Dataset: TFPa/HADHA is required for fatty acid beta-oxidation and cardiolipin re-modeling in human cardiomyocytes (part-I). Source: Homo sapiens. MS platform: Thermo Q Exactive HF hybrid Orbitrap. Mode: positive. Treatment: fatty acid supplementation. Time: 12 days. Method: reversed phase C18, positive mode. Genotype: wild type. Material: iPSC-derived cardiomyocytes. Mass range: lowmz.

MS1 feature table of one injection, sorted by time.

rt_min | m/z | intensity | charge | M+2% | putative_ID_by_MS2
4.80 | 429.3724 | 3.4e6 | 1 | - | C29H49O2+
4.81 | 904.5906 | 6.3e7 | 1 | 15 |
4.82 | 705.5904 | 2.7e7 | 1 | 10 | SM 34:0;O2, C39H81N2O6P [M+H]+
4.82 | 888.5674 | 1.2e7 | - | - |
4.82 | 786.5802 | 4.6e6 | - | - |
4.82 | 762.5282 | 3.7e6 | - | - | PS 34:1, C40H76NO10P [M+H]+
4.84 | 785.5778 | 2.9e7 | - | - |
4.85 | 158.0270 | 9.2e6 | - | - |
4.87 | 782.5695 | 1.1e9 | 1 | 13 |
4.87 | 195.6387 | 1.1e7 | 2 | - |
4.87 | 804.5511 | 7.9e6 | 1 | 12 |
4.87 | 195.6446 | 7.3e6 | 2 | - |
4.87 | 195.8894 | 5.7e6 | - | - |
4.87 | 195.8952 | 3.5e6 | - | - |
4.87 | 748.5270 | 5.8e6 | 1 | - | C43H74NO7P [M+H]+
4.87 | 603.5342 | 3.0e6 | 1 | - |
4.87 | 722.5110 | 2.8e6 | 1 | - |
4.88 | 880.5912 | 3.0e6 | 1 | - |
4.90 | 812.5429 | 1.0e7 | 1 | 16 |
4.90 | 577.5182 | 3.2e6 | 1 | - | C37H69O4+
4.91 | 808.5845 | 2.5e8 | 1 | 15 |
4.91 | 202.1425 | 2.7e6 | - | - |
4.91 | 766.5581 | 2.3e6 | 1 | - |
4.93 | 758.5695 | 1.9e9 | 1 | 12 | C42H81NO8P+
4.93 | 189.6388 | 2.0e7 | 2 | - |
4.93 | 189.6443 | 1.2e7 | - | - |
4.93 | 780.5509 | 9.5e6 | - | - | C42H80NO8P [M+Na]+
4.93 | 189.8894 | 9.4e6 | - | - |
4.93 | 717.5901 | 8.0e6 | 1 | - |
4.93 | 838.5590 | 7.8e6 | 1 | 17 |
4.93 | 189.8949 | 5.6e6 | - | - |
4.93 | 184.0733 | 3.8e6 | - | - |
4.95 | 781.5550 | 4.6e6 | - | - |
4.97 | 788.5429 | 1.1e7 | 1 | 13 | PS 36:2, C42H78NO10P [M+H]+
4.97 | 690.5432 | 2.5e6 | 1 | - |
5.00 | 784.5851 | 4.9e8 | 1 | 13 |
5.00 | 740.5226 | 3.3e7 | 1 | 12 | PE 36:4, C41H74NO8P [M+H]+
5.00 | 834.6004 | 9.8e6 | 1 | - | C48H84NO8P [M+H]+
5.00 | 196.1427 | 5.1e6 | 2 | - |
5.00 | 196.1484 | 3.3e6 | 2 | - |
5.00 | 196.3933 | 2.4e6 | - | - |
5.01 | 806.5665 | 1.1e7 | 1 | - |
5.01 | 720.5538 | 7.9e6 | 1 | 17 | C39H79NO8P+
5.04 | 149.0233 | 1.7e7 | - | - | C8H5O3+
5.04 | 629.5500 | 3.1e6 | 1 | 11 |
5.04 | 906.6064 | 3.0e6 | 1 | 19 |
5.05 | 509.5038 | 8.2e6 | 1 | 8 | C32H65N2O2+
5.05 | 692.5588 | 3.8e6 | 1 | 11 | C38H79NO7P+
5.06 | 766.5402 | 5.4e7 | 1 | 14 | C43H77NO8P+
5.09 | 766.5744 | 2.9e8 | 1 | - | PC O-36:5, C44H80NO7P [M+H]+
5.09 | 191.6399 | 3.3e6 | - | - |
5.10 | 716.5222 | 1.3e7 | 1 | 10 | C39H75NO8P+
5.10 | 746.5695 | 9.4e6 | 1 | 12 |
5.10 | 748.5274 | 5.5e6 | 1 | 14 |
5.12 | 149.0233 | 1.7e7 | 1 | - | C8H5O3+
5.12 | 716.5589 | 8.4e6 | 1 | - |
5.12 | 838.5592 | 4.4e6 | 1 | 19 |
5.12 | 445.3674 | 2.6e6 | 1 | - |
5.13 | 814.5593 | 3.1e7 | 1 | 11 |
5.13 | 430.3800 | 2.5e7 | 1 | 10 |
5.13 | 429.3725 | 1.1e7 | - | - |
5.13 | 391.2841 | 5.5e6 | 1 | 4 |
5.14 | 792.5900 | 1.8e8 | 1 | - | C46H83NO7P+
5.14 | 796.5834 | 4.4e6 | 1 | 16 |
5.15 | 742.5386 | 2.4e7 | 1 | 13 | C41H77NO8P+
5.15 | 810.6005 | 5.3e7 | 1 | - | C46H84NO8P [M+H]+
5.15 | 774.5435 | 2.4e6 | 1 | 20 |
5.16 | 818.6057 | 4.1e6 | - | - |
5.18 | 768.5901 | 2.4e8 | 1 | 13 | C44H82NO7P [M+H]+
5.18 | 742.5744 | 6.1e7 | 1 | - | PC O-34:3, C42H80NO7P [M+H]+
5.18 | 790.5724 | 8.0e6 | 1 | - |
5.18 | 163.1328 | 3.5e6 | - | - |
5.18 | 141.0004 | 3.1e6 | - | - |
5.18 | 819.6093 | 2.5e6 | - | - |
5.18 | 192.1439 | 2.4e6 | 2 | - |
5.20 | 130.1590 | 2.0e7 | 1 | - | C8H20N+
5.20 | 149.0233 | 1.5e7 | - | - | C8H5O3+
5.20 | 186.0581 | 5.3e6 | - | - |
5.23 | 149.0233 | 1.5e7 | - | - | C8H5O3+
5.23 | 718.5744 | 5.7e6 | 1 | 12 | PC O-32:1, C40H80NO7P [M+H]+
5.23 | 816.5891 | 2.7e6 | 1 | - |
5.23 | 629.5503 | 2.5e6 | 1 | 10 |
5.23 | 753.5882 | 4.2e6 | 1 | 13 | C41H83N2NaO6P+
5.23 | 906.6057 | 2.3e6 | 1 | 16 |
5.24 | 794.6055 | 1.3e8 | 1 | 14 | C46H84NO7P [M+H]+
5.24 | 772.5842 | 4.8e6 | 1 | 11 | C43H83NO8P+
5.25 | 731.6061 | 3.0e8 | 1 | 12 | C41H84N2O6P+
5.25 | 149.0233 | 1.6e7 | - | - | C8H5O3+
5.25 | 746.5098 | 3.2e6 | 1 | 13 |
5.25 | 182.8981 | 3.2e6 | 2 | - |
5.25 | 820.6207 | 3.1e6 | 1 | 17 |
5.27 | 810.6003 | 1.7e8 | 1 | 15 | C46H84NO8P [M+H]+
5.27 | 724.5280 | 2.6e8 | 1 | 11 | C41H74NO7P [M+H]+
5.27 | 744.5896 | 2.9e7 | 1 | 12 |
5.27 | 181.1285 | 2.7e6 | - | - |
5.29 | 780.5889 | 3.3e6 | 1 | - | C45H82NO7P [M+H]+
5.31 | 840.5745 | 2.2e7 | 1 | 14 |
5.31 | 183.6442 | 7.5e6 | 2 | - |
5.31 | 183.8896 | 5.3e6 | - | - |
5.31 | 183.8948 | 3.2e6 | - | - |
